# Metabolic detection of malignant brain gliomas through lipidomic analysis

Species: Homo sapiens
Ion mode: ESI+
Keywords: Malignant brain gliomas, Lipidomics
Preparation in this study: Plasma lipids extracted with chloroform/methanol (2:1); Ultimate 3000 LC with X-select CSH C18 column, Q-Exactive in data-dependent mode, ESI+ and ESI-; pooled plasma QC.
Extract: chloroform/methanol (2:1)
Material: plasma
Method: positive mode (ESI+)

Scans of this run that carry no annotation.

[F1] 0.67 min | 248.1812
60.073	9
61.070	8
80.949	22
126.128	193
127.125	136
128.135	199
129.132	257
130.063	19
130.142	319
131.138	293
132.070	16
132.142	8
134.077	11
148.074	9
150.080	8
230.170	14
248.181	999

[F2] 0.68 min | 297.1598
59.061	999
80.949	131
82.946	61
96.922	22
134.081	95
144.063	48
164.930	42
180.904	347
239.106	308
240.109	21
297.161	27

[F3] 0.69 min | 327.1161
59.061	246
60.057	234
80.949	979
82.946	999
90.977	83
138.908	21
140.904	63
154.969	47
164.930	58
186.074	41
186.914	26
198.863	66
200.860	52
208.892	82
212.973	46
258.819	57
269.179	35
280.961	38
285.178	29

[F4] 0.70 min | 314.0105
62.983	141
80.949	999
82.946	332
96.923	86
104.009	83
135.981	178
136.965	757
138.907	47
144.063	27
164.930	162
164.996	43
182.025	258
186.074	62
186.912	40
196.866	56
198.863	76
204.991	121
256.822	27
296.000	766
297.003	37
297.124	32
314.011	833

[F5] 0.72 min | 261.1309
126.128	22
127.125	46
128.135	24
129.132	110
130.142	92
131.139	125
164.930	8
261.131	999

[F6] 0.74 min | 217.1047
59.061	789
80.949	119
90.977	17
217.105	999

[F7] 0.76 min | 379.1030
52.944	28
59.061	999
60.056	73
80.949	516
82.946	146
89.060	36
89.093	37
90.978	37
96.923	73
129.018	68
135.003	249
164.930	45
185.082	41
186.075	84
193.985	36
195.110	44
234.052	43
319.109	56
320.059	41
343.656	39
347.167	149

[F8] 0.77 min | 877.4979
80.949	205
92.085	37
713.185	35
877.501	999

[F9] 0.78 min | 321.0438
58.955	5
80.948	42
82.945	14
135.003	14
164.929	12
168.215	6
186.074	38
263.147	10
279.040	82
280.043	8
321.044	999

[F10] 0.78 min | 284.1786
59.061	25
64.978	24
80.949	734
85.011	28
87.027	92
90.977	109
92.017	37
96.922	37
98.920	27
115.022	433
143.016	52
158.964	48
160.043	56
164.931	75
175.043	29
223.142	28
243.111	139
266.052	36
284.179	999

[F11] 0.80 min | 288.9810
80.949	100
147.053	999
148.057	32
162.077	116
288.981	135

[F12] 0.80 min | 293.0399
59.061	6
80.949	141
82.946	265
86.097	7
96.923	20
98.920	6
104.993	6
164.931	24
186.913	8
210.870	55
233.127	9
293.041	999
